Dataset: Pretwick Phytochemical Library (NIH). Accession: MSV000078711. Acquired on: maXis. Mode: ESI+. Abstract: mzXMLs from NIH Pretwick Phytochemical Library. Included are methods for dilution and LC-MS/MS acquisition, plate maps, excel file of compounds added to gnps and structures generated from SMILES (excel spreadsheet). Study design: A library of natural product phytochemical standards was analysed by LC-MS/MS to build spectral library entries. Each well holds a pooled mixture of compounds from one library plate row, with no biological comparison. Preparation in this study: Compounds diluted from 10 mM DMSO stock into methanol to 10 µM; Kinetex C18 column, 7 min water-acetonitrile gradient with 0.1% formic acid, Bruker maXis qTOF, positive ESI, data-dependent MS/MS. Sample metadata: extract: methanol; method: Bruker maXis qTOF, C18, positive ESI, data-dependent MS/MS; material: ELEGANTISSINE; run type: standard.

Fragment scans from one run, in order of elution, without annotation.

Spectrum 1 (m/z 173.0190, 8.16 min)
<peaks>
115.054 : 0.44
128.086 : 0.41
130.067 : 0.32
134.114 : 0.46
145.081 : 0.56
155.059 : 0.39
156.074 : 0.52
157.083 : 0.21
158.093 : 0.41
158.178 : 0.29
159.088 : 1.00
159.108 : 0.74
160.097 : 0.65
160.197 : 0.12
161.004 : 0.12
</peaks>

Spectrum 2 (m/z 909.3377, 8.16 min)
<peaks>
135.005 : 0.53
300.081 : 0.53
309.094 : 0.69
341.219 : 0.60
354.901 : 0.50
362.930 : 0.50
363.855 : 0.58
369.996 : 0.49
479.425 : 0.53
513.387 : 0.56
524.340 : 0.53
524.394 : 0.55
527.338 : 0.51
553.781 : 0.60
567.276 : 0.63
590.785 : 0.54
625.163 : 0.55
775.431 : 0.54
821.617 : 0.65
905.592 : 0.54
906.644 : 0.86
907.645 : 1.00
</peaks>

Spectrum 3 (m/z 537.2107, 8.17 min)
<peaks>
109.102 : 0.76
126.123 : 0.78
153.127 : 0.81
156.993 : 0.61
158.962 : 0.63
184.889 : 0.81
194.018 : 0.78
261.156 : 0.76
280.114 : 0.78
282.280 : 0.75
282.852 : 0.88
283.033 : 0.69
284.884 : 0.68
289.807 : 0.76
291.955 : 0.66
299.295 : 0.80
395.164 : 0.59
405.919 : 0.59
488.330 : 1.00
500.299 : 0.64
534.414 : 0.63
535.371 : 0.61
</peaks>

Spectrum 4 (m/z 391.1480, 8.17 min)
<peaks>
106.037 : 0.12
110.956 : 0.39
121.030 : 0.35
149.024 : 1.00
150.040 : 0.17
167.083 : 0.28
184.102 : 0.29
184.883 : 0.07
197.063 : 0.19
255.068 : 0.37
305.167 : 0.20
323.156 : 0.08
349.270 : 0.28
359.672 : 0.26
361.160 : 0.28
365.188 : 0.19
389.267 : 0.26
</peaks>

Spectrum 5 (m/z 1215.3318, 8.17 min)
<peaks>
147.967 : 0.51
149.052 : 0.58
197.975 : 0.58
226.945 : 0.76
282.090 : 0.47
311.925 : 0.56
320.386 : 0.47
355.083 : 0.52
356.073 : 0.84
446.099 : 0.48
473.833 : 0.46
490.209 : 0.48
509.925 : 0.43
616.426 : 0.48
625.299 : 0.56
875.104 : 0.54
886.356 : 1.00
1042.754 : 0.44
1083.951 : 0.46
1199.806 : 0.47
1200.785 : 0.43
1212.795 : 0.48
</peaks>

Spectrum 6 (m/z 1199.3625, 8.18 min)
<peaks>
126.891 : 0.51
158.966 : 0.53
218.124 : 0.62
219.175 : 1.00
226.947 : 0.66
231.746 : 0.48
255.058 : 0.74
359.875 : 0.56
420.788 : 0.55
437.161 : 0.53
453.193 : 0.60
460.142 : 0.51
466.220 : 0.53
491.148 : 0.49
517.271 : 0.77
585.831 : 0.69
586.824 : 0.53
660.809 : 0.51
921.846 : 0.57
923.605 : 0.56
1125.002 : 0.68
1188.669 : 0.53
</peaks>

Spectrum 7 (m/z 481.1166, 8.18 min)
<peaks>
158.959 : 0.73
165.164 : 0.69
176.018 : 1.00
183.225 : 0.27
204.084 : 0.80
272.160 : 0.71
291.133 : 0.41
297.075 : 0.18
297.730 : 0.27
313.265 : 0.55
330.185 : 0.69
342.260 : 0.71
360.135 : 0.57
385.378 : 0.98
407.162 : 0.80
413.192 : 0.41
416.313 : 0.65
477.817 : 0.69
478.178 : 0.35
478.353 : 0.63
</peaks>

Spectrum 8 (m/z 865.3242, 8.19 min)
<peaks>
150.987 : 0.75
158.960 : 1.00
182.891 : 0.82
226.946 : 0.75
244.164 : 0.87
252.872 : 0.82
293.112 : 0.73
311.101 : 0.67
320.863 : 0.73
341.131 : 0.82
365.142 : 0.67
380.206 : 0.68
472.122 : 0.73
500.267 : 0.70
582.877 : 0.67
631.438 : 0.72
649.419 : 0.72
657.130 : 0.83
769.924 : 0.72
830.602 : 0.67
862.586 : 0.83
863.513 : 0.80
</peaks>

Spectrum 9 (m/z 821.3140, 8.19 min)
<peaks>
158.962 : 0.67
176.994 : 0.68
197.966 : 0.57
226.948 : 0.92
249.068 : 0.60
271.261 : 0.55
274.143 : 0.56
327.813 : 0.52
329.227 : 0.60
352.823 : 0.63
361.069 : 0.73
395.821 : 0.52
411.067 : 0.56
414.277 : 0.57
434.240 : 0.60
468.807 : 0.53
515.996 : 0.57
582.143 : 0.77
700.385 : 0.56
781.871 : 0.61
786.229 : 0.67
819.642 : 1.00
</peaks>

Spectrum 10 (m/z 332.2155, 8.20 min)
<peaks>
116.062 : 0.46
119.083 : 0.46
174.125 : 0.36
239.119 : 0.05
239.928 : 0.37
240.270 : 1.00
240.844 : 0.15
302.149 : 0.10
315.163 : 0.46
330.239 : 0.18
</peaks>

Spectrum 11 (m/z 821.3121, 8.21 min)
<peaks>
129.983 : 0.57
158.966 : 0.68
197.972 : 0.57
216.930 : 0.75
226.949 : 0.70
227.956 : 0.62
252.880 : 0.83
255.049 : 0.65
278.155 : 1.00
298.342 : 0.90
417.284 : 0.73
443.333 : 0.62
486.343 : 0.73
539.958 : 0.65
642.423 : 0.81
652.003 : 0.65
669.566 : 0.59
736.460 : 0.67
747.933 : 0.62
758.481 : 0.68
807.947 : 0.76
819.653 : 0.63
</peaks>

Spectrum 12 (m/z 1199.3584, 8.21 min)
<peaks>
107.964 : 0.79
216.925 : 1.00
219.171 : 1.00
265.957 : 0.83
267.873 : 0.83
297.078 : 0.74
301.230 : 0.89
418.937 : 0.81
422.333 : 0.98
465.190 : 0.98
489.231 : 0.79
513.309 : 0.75
531.289 : 0.77
646.404 : 0.81
663.452 : 0.79
675.341 : 0.94
685.435 : 0.74
800.350 : 0.89
841.403 : 0.91
856.166 : 0.85
923.575 : 0.79
953.844 : 0.81
</peaks>

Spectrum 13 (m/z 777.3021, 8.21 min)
<peaks>
115.077 : 0.65
152.070 : 0.73
158.963 : 0.51
194.090 : 0.61
219.060 : 0.49
282.959 : 0.47
284.814 : 0.49
287.973 : 0.58
371.176 : 0.48
435.224 : 0.60
439.173 : 0.62
581.303 : 0.49
603.400 : 0.49
659.341 : 0.48
675.853 : 0.54
686.116 : 0.62
708.314 : 0.48
743.232 : 0.54
744.497 : 0.59
760.916 : 0.51
761.537 : 0.56
775.523 : 1.00
</peaks>

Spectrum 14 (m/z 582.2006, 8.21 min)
<peaks>
107.968 : 0.67
141.846 : 0.92
158.959 : 0.75
164.112 : 0.82
182.020 : 1.00
199.096 : 0.84
200.872 : 0.65
226.951 : 0.76
236.987 : 0.76
266.211 : 0.86
281.171 : 0.94
282.270 : 0.73
298.304 : 0.80
308.265 : 0.90
311.120 : 0.82
311.320 : 0.69
326.725 : 0.67
328.170 : 0.75
371.151 : 0.71
454.329 : 0.82
580.352 : 0.76
580.597 : 0.75
</peaks>

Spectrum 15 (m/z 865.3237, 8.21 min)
<peaks>
106.102 : 0.48
133.080 : 0.54
158.964 : 1.00
224.150 : 0.52
227.953 : 0.37
242.844 : 0.48
265.965 : 0.43
276.095 : 0.39
284.001 : 0.37
301.893 : 0.38
385.168 : 0.44
388.847 : 0.38
419.850 : 0.47
427.852 : 0.44
471.092 : 0.67
472.105 : 0.43
525.150 : 0.39
660.497 : 0.38
697.412 : 0.40
698.490 : 0.41
757.456 : 0.61
862.598 : 0.47
</peaks>

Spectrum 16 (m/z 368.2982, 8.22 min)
<peaks>
96.927 : 0.90
105.990 : 1.00
155.930 : 0.52
184.896 : 0.81
247.115 : 0.57
254.928 : 0.72
324.323 : 0.59
340.954 : 0.81
365.899 : 0.38
</peaks>

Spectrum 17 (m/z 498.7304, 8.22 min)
<peaks>
158.965 : 1.00
164.814 : 0.23
172.119 : 0.29
174.866 : 0.30
182.888 : 0.31
184.896 : 0.47
200.861 : 0.29
208.078 : 0.31
249.784 : 0.24
270.151 : 0.27
287.942 : 0.25
294.962 : 0.26
315.824 : 0.24
349.184 : 0.25
349.898 : 0.34
368.841 : 0.31
371.161 : 0.26
373.165 : 0.27
454.202 : 0.29
461.189 : 0.28
484.475 : 0.30
496.313 : 0.38
</peaks>

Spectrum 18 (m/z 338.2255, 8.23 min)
<peaks>
107.097 : 0.46
112.084 : 0.36
114.093 : 0.52
114.131 : 0.47
121.104 : 1.00
121.855 : 0.16
128.140 : 0.34
131.081 : 0.31
133.074 : 0.33
134.097 : 0.28
139.110 : 0.36
151.080 : 0.22
156.144 : 0.25
184.894 : 0.33
213.196 : 0.33
223.117 : 0.32
249.096 : 0.40
261.104 : 0.18
322.137 : 0.28
325.195 : 0.30
</peaks>

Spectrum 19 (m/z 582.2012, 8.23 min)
<peaks>
109.971 : 0.69
158.964 : 0.63
171.058 : 0.71
174.940 : 0.52
184.886 : 0.58
185.896 : 0.63
213.147 : 0.60
224.156 : 0.68
226.948 : 0.69
249.152 : 0.60
271.871 : 0.68
281.174 : 0.66
282.275 : 0.54
340.161 : 0.57
357.150 : 0.57
379.233 : 0.74
474.096 : 0.69
506.366 : 0.63
545.386 : 1.00
545.865 : 0.71
550.068 : 0.66
579.993 : 0.74
</peaks>

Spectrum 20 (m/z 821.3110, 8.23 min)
<peaks>
150.088 : 0.58
192.102 : 0.62
208.130 : 0.74
208.891 : 0.60
233.081 : 0.65
262.947 : 0.57
288.128 : 0.57
329.834 : 0.65
342.915 : 0.64
389.836 : 0.62
439.139 : 0.54
442.130 : 0.60
619.358 : 0.58
639.893 : 0.62
660.507 : 0.74
693.669 : 0.57
698.211 : 0.58
748.559 : 0.60
818.573 : 0.83
818.651 : 1.00
819.570 : 0.58
819.613 : 0.57
</peaks>

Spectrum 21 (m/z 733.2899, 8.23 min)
<peaks>
149.066 : 0.38
158.965 : 0.49
163.106 : 0.50
165.095 : 0.46
170.966 : 0.42
197.119 : 0.44
226.952 : 1.00
243.940 : 0.37
255.901 : 0.40
293.173 : 0.56
324.911 : 0.40
352.894 : 0.43
366.382 : 0.46
367.195 : 0.54
387.173 : 0.46
429.302 : 0.42
466.199 : 0.42
501.037 : 0.40
505.238 : 0.39
639.611 : 0.40
662.508 : 0.41
731.565 : 0.43
</peaks>

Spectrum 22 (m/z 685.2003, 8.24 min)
<peaks>
184.891 : 0.60
226.951 : 0.53
236.986 : 0.61
247.096 : 0.52
283.260 : 0.72
297.287 : 0.59
327.164 : 0.51
351.027 : 0.51
352.020 : 0.63
362.765 : 0.53
372.181 : 0.47
430.201 : 0.53
510.346 : 0.48
510.764 : 0.57
545.870 : 0.67
553.331 : 0.48
568.385 : 0.54
571.021 : 0.63
650.392 : 0.48
661.935 : 0.63
681.214 : 0.53
683.433 : 1.00
</peaks>

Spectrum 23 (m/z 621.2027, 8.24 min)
<peaks>
124.051 : 0.44
124.928 : 0.44
129.988 : 0.92
186.951 : 0.49
227.103 : 0.75
282.935 : 0.49
309.335 : 0.46
310.299 : 0.47
310.337 : 0.46
311.299 : 0.49
321.865 : 0.46
390.171 : 0.44
391.296 : 0.46
410.139 : 0.45
557.276 : 0.47
565.845 : 0.47
582.401 : 0.57
583.391 : 0.53
590.886 : 0.45
612.409 : 0.44
617.421 : 0.76
619.433 : 1.00
</peaks>

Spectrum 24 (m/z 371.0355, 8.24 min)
<peaks>
129.985 : 0.43
148.983 : 0.37
168.085 : 0.34
182.101 : 0.32
198.075 : 0.29
247.136 : 0.34
255.220 : 0.31
256.070 : 0.20
268.263 : 0.47
269.971 : 0.41
282.266 : 0.23
292.081 : 0.25
305.132 : 0.37
325.195 : 0.28
368.423 : 1.00
369.428 : 0.50
</peaks>

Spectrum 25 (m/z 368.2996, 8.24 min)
<peaks>
117.054 : 0.24
134.856 : 0.45
162.053 : 0.92
171.983 : 0.88
172.124 : 0.37
184.891 : 0.90
215.078 : 0.82
216.921 : 0.67
307.190 : 0.65
310.330 : 0.24
311.755 : 0.75
324.054 : 1.00
324.321 : 0.84
325.331 : 0.63
330.307 : 0.27
350.162 : 0.82
</peaks>

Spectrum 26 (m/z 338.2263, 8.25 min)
<peaks>
95.087 : 0.57
97.068 : 0.65
100.078 : 1.00
106.078 : 0.36
107.087 : 0.93
109.101 : 0.64
111.119 : 0.67
114.094 : 0.66
114.126 : 0.39
121.101 : 0.89
128.104 : 0.34
135.117 : 0.40
142.123 : 0.52
149.135 : 0.90
153.126 : 0.78
163.145 : 0.59
167.148 : 0.34
177.182 : 0.38
181.162 : 0.54
199.006 : 0.35
240.265 : 0.46
321.319 : 0.49
</peaks>

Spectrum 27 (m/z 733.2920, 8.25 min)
<peaks>
133.087 : 0.58
158.967 : 0.72
159.075 : 0.66
174.932 : 0.57
209.839 : 0.65
217.067 : 0.68
226.944 : 1.00
259.089 : 0.57
265.931 : 0.65
308.950 : 0.68
393.247 : 0.86
488.812 : 0.62
494.983 : 0.57
638.393 : 0.58
649.469 : 0.66
662.606 : 0.57
666.592 : 0.74
682.346 : 0.63
687.550 : 0.58
729.487 : 0.71
730.810 : 0.69
730.885 : 0.69
</peaks>

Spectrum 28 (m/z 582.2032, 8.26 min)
<peaks>
95.082 : 0.90
111.082 : 0.90
181.009 : 0.90
211.129 : 0.64
213.115 : 0.88
226.950 : 0.88
228.958 : 0.81
242.850 : 0.92
282.276 : 0.73
293.883 : 0.77
360.332 : 0.73
413.313 : 0.88
445.245 : 0.98
483.257 : 0.73
511.543 : 0.90
525.296 : 0.98
543.464 : 1.00
574.837 : 0.69
578.642 : 0.73
580.420 : 0.64
</peaks>

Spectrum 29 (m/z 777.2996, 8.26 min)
<peaks>
181.092 : 0.63
181.953 : 0.55
193.085 : 0.63
221.076 : 0.59
226.969 : 0.54
227.190 : 0.58
243.944 : 0.61
249.064 : 0.64
267.080 : 0.66
267.124 : 0.54
268.086 : 0.70
301.910 : 0.54
369.988 : 0.68
371.153 : 0.59
371.824 : 0.55
377.197 : 0.51
385.241 : 0.57
511.489 : 0.59
533.300 : 0.67
660.358 : 0.57
665.426 : 1.00
775.518 : 0.59
</peaks>

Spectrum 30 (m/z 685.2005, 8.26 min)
<peaks>
107.964 : 0.86
133.090 : 0.75
140.954 : 0.81
158.968 : 1.00
175.087 : 0.74
232.079 : 0.81
265.965 : 0.74
301.195 : 0.75
325.216 : 0.82
326.056 : 0.84
347.171 : 0.75
348.258 : 0.70
354.043 : 0.88
374.311 : 0.70
383.376 : 0.72
410.752 : 0.74
517.176 : 0.72
602.471 : 0.77
651.479 : 0.72
682.159 : 0.91
682.268 : 0.86
683.436 : 0.96
</peaks>

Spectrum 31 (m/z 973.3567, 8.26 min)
<peaks>
184.887 : 0.33
201.090 : 0.37
203.118 : 0.32
213.093 : 0.32
219.826 : 0.35
232.201 : 0.35
249.102 : 0.35
250.121 : 0.37
259.092 : 0.46
305.086 : 0.41
305.115 : 0.83
305.167 : 0.33
320.859 : 0.33
347.178 : 0.34
351.100 : 1.00
433.514 : 0.32
577.422 : 0.36
620.438 : 0.33
859.601 : 0.32
914.671 : 0.42
970.749 : 0.44
971.719 : 0.82
</peaks>

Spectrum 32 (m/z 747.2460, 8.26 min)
<peaks>
187.070 : 0.27
233.070 : 0.28
244.132 : 0.34
251.092 : 0.66
252.101 : 0.31
262.144 : 0.44
308.155 : 0.33
341.024 : 0.26
363.319 : 0.25
413.260 : 0.61
414.267 : 0.28
489.169 : 0.25
575.353 : 0.35
632.413 : 0.30
679.462 : 0.31
684.503 : 0.29
688.480 : 0.36
695.377 : 0.32
709.372 : 1.00
710.380 : 0.50
744.532 : 0.80
745.551 : 0.62
</peaks>

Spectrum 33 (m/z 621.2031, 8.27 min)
<peaks>
158.999 : 0.45
163.147 : 0.37
197.927 : 0.36
248.123 : 0.36
265.962 : 0.66
267.101 : 0.39
284.810 : 0.44
287.112 : 0.40
296.303 : 0.41
306.054 : 0.61
340.340 : 0.42
340.367 : 0.57
351.217 : 0.41
465.185 : 0.37
498.412 : 0.47
585.386 : 0.53
603.375 : 0.51
618.390 : 0.40
618.699 : 0.37
618.878 : 0.42
619.421 : 1.00
619.643 : 0.39
</peaks>

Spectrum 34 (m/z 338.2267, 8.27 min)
<peaks>
95.085 : 0.48
97.065 : 0.46
97.101 : 0.54
100.076 : 0.61
107.087 : 0.68
109.103 : 0.60
111.084 : 0.44
111.115 : 0.64
114.092 : 1.00
121.102 : 0.89
123.123 : 0.45
125.097 : 0.54
128.110 : 0.48
128.140 : 0.31
135.118 : 0.71
137.136 : 0.31
139.113 : 0.50
142.121 : 0.37
149.133 : 0.47
163.146 : 0.73
167.147 : 0.45
296.328 : 0.36
</peaks>

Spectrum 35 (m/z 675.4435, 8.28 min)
<peaks>
107.086 : 0.17
111.084 : 0.11
114.092 : 0.20
123.118 : 0.11
125.099 : 0.13
128.107 : 0.14
135.117 : 0.19
139.115 : 0.10
142.122 : 0.16
153.129 : 0.09
163.149 : 0.12
171.133 : 0.09
191.179 : 0.16
213.202 : 0.09
219.207 : 0.11
226.216 : 0.13
254.244 : 0.13
303.300 : 0.30
321.312 : 0.35
322.317 : 0.16
338.343 : 1.00
339.344 : 0.32
</peaks>

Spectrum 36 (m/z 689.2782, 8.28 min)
<peaks>
114.904 : 0.43
158.963 : 0.55
213.019 : 0.47
221.083 : 0.48
250.880 : 0.52
251.240 : 0.50
282.973 : 0.43
353.115 : 0.48
384.402 : 0.49
422.717 : 0.43
447.428 : 0.53
492.764 : 0.44
533.369 : 0.47
536.347 : 0.43
585.302 : 0.41
612.917 : 0.45
669.623 : 0.45
685.429 : 1.00
686.434 : 0.84
687.358 : 0.44
687.441 : 0.63
687.619 : 0.56
</peaks>

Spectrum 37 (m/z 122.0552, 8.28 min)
<peaks>
106.066 : 0.77
107.073 : 1.00
107.136 : 0.06
108.079 : 0.31
120.080 : 0.38
</peaks>

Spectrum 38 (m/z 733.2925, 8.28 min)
<peaks>
158.967 : 0.73
186.896 : 0.30
198.987 : 0.37
226.950 : 1.00
240.897 : 0.33
284.179 : 0.36
295.930 : 0.48
306.887 : 0.34
311.833 : 0.30
329.236 : 0.34
365.979 : 0.33
414.905 : 0.30
465.516 : 0.35
671.834 : 0.38
673.966 : 0.45
681.142 : 0.37
706.451 : 0.39
707.086 : 0.43
731.112 : 0.36
731.457 : 0.48
731.500 : 0.32
731.554 : 0.31
</peaks>

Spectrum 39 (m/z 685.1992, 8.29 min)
<peaks>
100.921 : 0.59
145.960 : 0.90
158.967 : 0.73
243.934 : 0.59
257.940 : 0.59
281.047 : 1.00
283.170 : 0.59
297.288 : 0.68
301.897 : 0.63
319.051 : 0.68
321.155 : 0.69
329.267 : 0.64
345.238 : 0.85
347.156 : 0.61
371.151 : 0.61
545.838 : 0.78
579.912 : 0.75
620.915 : 0.68
621.401 : 0.63
630.758 : 0.80
654.373 : 0.78
666.752 : 0.63
</peaks>

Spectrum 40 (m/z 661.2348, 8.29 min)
<peaks>
197.082 : 0.69
209.193 : 0.50
210.237 : 0.43
216.921 : 0.49
225.076 : 0.69
259.166 : 0.48
301.900 : 0.42
325.073 : 0.44
331.263 : 0.42
336.197 : 0.42
371.161 : 0.50
377.191 : 0.77
417.280 : 0.43
437.212 : 0.63
489.318 : 0.51
549.335 : 1.00
550.347 : 0.60
551.311 : 0.57
551.343 : 0.61
601.443 : 0.60
659.476 : 0.58
659.607 : 0.50
</peaks>

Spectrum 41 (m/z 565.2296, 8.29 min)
<peaks>
122.092 : 0.19
124.121 : 0.20
158.964 : 0.25
160.971 : 0.16
184.894 : 0.22
224.872 : 0.17
226.949 : 0.46
262.244 : 0.16
281.292 : 0.17
291.877 : 0.20
344.425 : 0.19
361.326 : 0.18
385.288 : 0.24
407.098 : 0.16
466.272 : 0.17
532.359 : 0.23
532.864 : 0.17
533.351 : 0.19
562.377 : 0.54
562.856 : 0.20
563.315 : 0.19
563.375 : 1.00
</peaks>

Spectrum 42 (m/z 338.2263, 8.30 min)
<peaks>
95.082 : 0.41
97.066 : 0.33
97.101 : 0.78
100.076 : 0.65
105.069 : 0.36
107.086 : 0.78
109.100 : 0.41
111.081 : 0.41
114.092 : 0.37
121.103 : 1.00
125.097 : 0.42
128.107 : 0.40
135.118 : 0.75
139.111 : 0.47
149.129 : 0.64
156.138 : 0.31
167.147 : 0.37
175.156 : 0.26
184.201 : 0.45
224.147 : 0.27
247.240 : 0.31
296.332 : 0.44
</peaks>

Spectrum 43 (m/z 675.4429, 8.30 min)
<peaks>
109.102 : 0.19
111.084 : 0.12
114.090 : 0.13
125.095 : 0.15
135.116 : 0.13
163.148 : 0.22
165.067 : 0.15
170.161 : 0.22
178.833 : 0.12
184.888 : 0.11
191.179 : 0.12
198.185 : 0.13
303.311 : 0.34
304.287 : 0.13
321.313 : 0.24
322.321 : 0.19
338.337 : 1.00
339.342 : 0.14
506.370 : 0.13
595.447 : 0.13
672.231 : 0.13
673.433 : 0.15
</peaks>

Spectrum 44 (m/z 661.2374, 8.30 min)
<peaks>
151.073 : 0.40
170.940 : 0.45
179.072 : 0.54
184.887 : 0.71
204.144 : 0.39
237.140 : 0.53
247.071 : 0.47
265.085 : 0.56
292.979 : 0.47
307.082 : 0.42
320.865 : 0.48
327.065 : 0.56
383.134 : 0.48
431.246 : 0.41
437.214 : 0.79
473.186 : 0.38
549.338 : 1.00
551.315 : 0.38
577.264 : 0.44
599.455 : 0.44
601.449 : 0.50
659.475 : 0.64
</peaks>

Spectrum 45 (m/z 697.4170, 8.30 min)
<peaks>
107.966 : 0.06
181.947 : 0.07
195.059 : 0.07
221.962 : 0.06
256.787 : 0.07
259.733 : 0.08
269.853 : 0.07
281.054 : 0.08
311.291 : 0.10
311.296 : 0.18
312.290 : 0.07
360.128 : 0.07
360.322 : 1.00
361.322 : 0.23
362.324 : 0.07
629.324 : 0.07
642.367 : 0.08
653.289 : 0.07
661.924 : 0.08
694.438 : 0.06
694.474 : 0.10
695.424 : 0.08
</peaks>

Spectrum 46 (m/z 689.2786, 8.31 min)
<peaks>
147.962 : 0.23
158.967 : 0.24
216.918 : 0.21
226.951 : 0.38
265.981 : 0.26
283.270 : 0.19
353.107 : 0.19
381.282 : 0.20
424.745 : 0.20
443.299 : 0.20
540.998 : 0.20
596.521 : 0.20
604.417 : 0.19
620.895 : 0.25
621.412 : 0.22
622.423 : 0.38
671.725 : 0.23
677.121 : 0.20
685.432 : 1.00
686.433 : 0.77
686.960 : 0.27
687.446 : 0.56
</peaks>

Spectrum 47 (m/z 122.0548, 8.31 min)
<peaks>
96.131 : 0.33
106.067 : 0.88
107.071 : 1.00
108.079 : 0.37
120.079 : 0.45
</peaks>

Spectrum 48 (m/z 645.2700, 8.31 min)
<peaks>
124.117 : 0.42
137.011 : 1.00
138.985 : 0.76
164.916 : 0.38
200.047 : 0.47
307.986 : 0.39
311.295 : 0.41
314.361 : 0.46
371.161 : 0.40
373.294 : 0.46
389.279 : 0.40
391.295 : 0.40
481.361 : 0.46
503.316 : 0.43
535.306 : 0.66
576.867 : 0.52
587.412 : 0.70
606.841 : 0.40
634.317 : 0.41
642.426 : 0.59
642.930 : 0.46
643.599 : 0.43
</peaks>

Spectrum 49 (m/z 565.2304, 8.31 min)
<peaks>
134.074 : 0.15
135.002 : 0.12
158.964 : 0.23
187.032 : 0.12
226.019 : 0.14
226.217 : 0.14
226.952 : 0.13
243.235 : 0.17
247.171 : 0.14
272.015 : 0.18
281.287 : 0.16
281.311 : 0.15
282.282 : 0.21
293.177 : 0.21
330.036 : 0.14
509.295 : 0.13
532.868 : 0.15
539.333 : 0.18
561.398 : 0.15
562.373 : 0.16
562.885 : 0.18
563.375 : 1.00
</peaks>

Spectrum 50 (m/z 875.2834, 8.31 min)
<peaks>
143.086 : 0.31
158.963 : 0.54
178.123 : 0.35
203.108 : 0.32
213.093 : 0.35
218.098 : 0.34
226.946 : 0.61
241.087 : 0.36
259.100 : 0.44
277.107 : 0.42
282.096 : 0.32
288.101 : 0.30
305.111 : 0.69
323.113 : 1.00
471.104 : 0.46
573.807 : 0.30
703.433 : 0.39
815.553 : 0.33
815.587 : 0.35
872.614 : 0.39
873.131 : 0.41
873.631 : 0.78
</peaks>

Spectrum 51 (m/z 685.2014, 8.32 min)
<peaks>
107.966 : 0.76
129.987 : 0.93
133.080 : 0.59
184.894 : 0.54
225.077 : 0.91
252.860 : 0.60
268.844 : 0.55
297.298 : 0.59
311.303 : 0.52
359.229 : 0.52
378.206 : 0.49
386.950 : 0.58
403.204 : 0.53
439.273 : 0.61
472.944 : 0.66
586.814 : 0.65
613.852 : 0.56
631.798 : 0.76
642.412 : 0.54
670.209 : 0.64
682.731 : 0.53
683.435 : 1.00
</peaks>

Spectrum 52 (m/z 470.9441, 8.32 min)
<peaks>
115.997 : 0.11
116.051 : 0.51
117.048 : 0.12
118.049 : 0.11
129.986 : 0.11
154.057 : 0.15
165.791 : 0.10
172.114 : 1.00
173.119 : 0.12
174.119 : 0.12
177.975 : 0.11
184.897 : 0.11
190.068 : 0.11
225.116 : 0.12
259.127 : 0.11
273.136 : 0.12
286.035 : 0.14
287.055 : 0.11
288.033 : 0.12
311.309 : 0.11
469.281 : 0.12
469.379 : 0.20
</peaks>

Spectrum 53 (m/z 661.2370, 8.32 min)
<peaks>
107.093 : 0.43
151.077 : 0.44
161.056 : 0.43
163.055 : 0.37
179.070 : 0.62
207.068 : 0.37
225.082 : 0.47
265.088 : 0.41
284.823 : 0.43
295.160 : 0.36
307.078 : 0.38
377.180 : 0.76
403.228 : 0.36
437.224 : 0.57
439.214 : 0.40
495.251 : 0.71
549.343 : 1.00
550.345 : 0.62
576.107 : 0.39
582.637 : 0.42
620.904 : 0.36
659.346 : 0.37
</peaks>

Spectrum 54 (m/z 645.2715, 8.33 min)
<peaks>
104.984 : 0.27
137.010 : 1.00
142.958 : 0.29
153.000 : 0.27
156.990 : 0.34
158.962 : 0.30
172.117 : 0.30
173.083 : 0.27
174.111 : 0.27
179.113 : 0.25
203.101 : 0.28
235.130 : 0.30
242.930 : 0.27
283.261 : 0.30
297.280 : 0.27
315.923 : 0.42
340.370 : 0.26
428.066 : 0.32
476.295 : 0.37
574.303 : 0.32
642.930 : 0.28
643.336 : 0.30
</peaks>

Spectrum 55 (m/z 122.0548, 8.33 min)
<peaks>
102.898 : 0.34
106.064 : 1.00
106.131 : 0.05
106.876 : 0.18
107.076 : 0.22
108.075 : 0.21
</peaks>

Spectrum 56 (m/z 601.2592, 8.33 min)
<peaks>
113.842 : 0.42
134.833 : 0.35
207.066 : 0.39
216.171 : 0.35
228.133 : 0.29
245.100 : 0.30
265.960 : 0.31
268.945 : 0.30
270.972 : 0.34
292.693 : 0.31
341.060 : 0.35
352.823 : 0.33
493.395 : 0.30
534.311 : 0.30
534.394 : 0.34
545.386 : 0.31
562.356 : 0.30
584.358 : 0.48
598.402 : 0.95
598.902 : 1.00
599.409 : 0.39
599.670 : 0.36
</peaks>

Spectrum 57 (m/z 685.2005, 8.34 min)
<peaks>
107.966 : 0.56
161.056 : 1.00
211.978 : 0.56
251.151 : 0.53
270.187 : 0.52
271.002 : 0.61
282.273 : 0.53
291.048 : 0.47
297.281 : 0.48
343.170 : 0.49
371.168 : 0.49
398.168 : 0.50
474.712 : 0.48
497.262 : 0.61
509.919 : 0.57
546.917 : 0.48
621.316 : 0.52
653.396 : 0.62
655.488 : 0.48
679.708 : 0.61
683.439 : 0.62
683.512 : 0.72
</peaks>

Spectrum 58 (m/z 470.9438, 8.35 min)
<peaks>
101.099 : 0.14
116.053 : 0.59
117.057 : 0.11
118.952 : 0.10
129.949 : 0.12
172.115 : 1.00
173.116 : 0.16
174.002 : 0.10
175.108 : 0.11
181.913 : 0.11
184.889 : 0.16
204.092 : 0.09
205.097 : 0.09
208.069 : 0.11
218.071 : 0.09
268.019 : 0.09
270.020 : 0.09
285.028 : 0.09
415.258 : 0.09
453.799 : 0.10
458.181 : 0.09
469.386 : 0.14
</peaks>

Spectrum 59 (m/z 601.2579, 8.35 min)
<peaks>
185.888 : 0.41
252.873 : 0.53
288.327 : 0.35
320.870 : 0.32
343.199 : 0.31
357.131 : 0.33
441.194 : 0.43
450.181 : 0.30
517.366 : 0.30
563.277 : 0.36
565.187 : 0.49
594.258 : 0.30
595.345 : 0.34
597.824 : 0.45
598.077 : 0.43
598.388 : 1.00
598.525 : 0.34
598.905 : 0.51
599.144 : 0.45
599.389 : 0.84
599.423 : 0.84
599.468 : 0.66
</peaks>

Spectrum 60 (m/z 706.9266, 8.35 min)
<peaks>
116.053 : 0.68
129.994 : 0.94
166.071 : 0.71
227.956 : 0.79
275.262 : 0.62
278.913 : 0.79
282.042 : 0.65
368.848 : 0.87
371.157 : 0.66
371.187 : 0.68
439.205 : 0.78
479.257 : 0.56
487.682 : 0.78
495.269 : 0.68
526.232 : 0.57
538.382 : 0.75
551.332 : 0.81
607.204 : 0.65
615.797 : 0.82
620.895 : 0.76
639.380 : 0.68
703.491 : 1.00
</peaks>

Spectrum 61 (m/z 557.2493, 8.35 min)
<peaks>
134.995 : 0.80
158.954 : 0.74
177.108 : 0.93
184.884 : 0.83
211.092 : 0.87
212.778 : 0.96
217.108 : 0.94
249.115 : 0.78
255.236 : 0.76
300.946 : 1.00
311.303 : 0.72
382.811 : 0.78
415.282 : 0.78
416.423 : 0.81
510.072 : 0.85
526.825 : 0.78
553.846 : 0.83
553.921 : 0.98
554.365 : 0.96
554.857 : 0.96
555.163 : 0.87
555.379 : 0.83
</peaks>

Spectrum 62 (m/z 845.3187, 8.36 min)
<peaks>
137.008 : 0.43
160.085 : 0.44
205.080 : 0.47
206.105 : 0.61
213.165 : 0.50
233.082 : 0.80
255.119 : 0.48
256.172 : 0.47
261.081 : 0.65
279.078 : 1.00
279.120 : 0.51
280.079 : 0.71
280.101 : 0.44
330.137 : 0.45
437.227 : 0.44
553.097 : 0.44
610.408 : 0.47
737.432 : 0.45
785.573 : 0.47
841.455 : 0.43
842.624 : 0.50
843.575 : 0.78
</peaks>

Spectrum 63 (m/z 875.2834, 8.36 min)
<peaks>
129.981 : 0.16
137.976 : 0.14
196.125 : 0.16
206.088 : 0.15
213.138 : 0.20
217.106 : 1.00
265.957 : 0.24
272.157 : 0.14
276.769 : 0.14
317.169 : 0.17
323.109 : 0.30
323.159 : 0.17
379.167 : 0.22
471.094 : 0.35
537.407 : 0.14
815.547 : 0.19
816.559 : 0.16
871.603 : 0.15
872.616 : 0.24
873.084 : 0.14
873.138 : 0.22
873.627 : 0.44
</peaks>
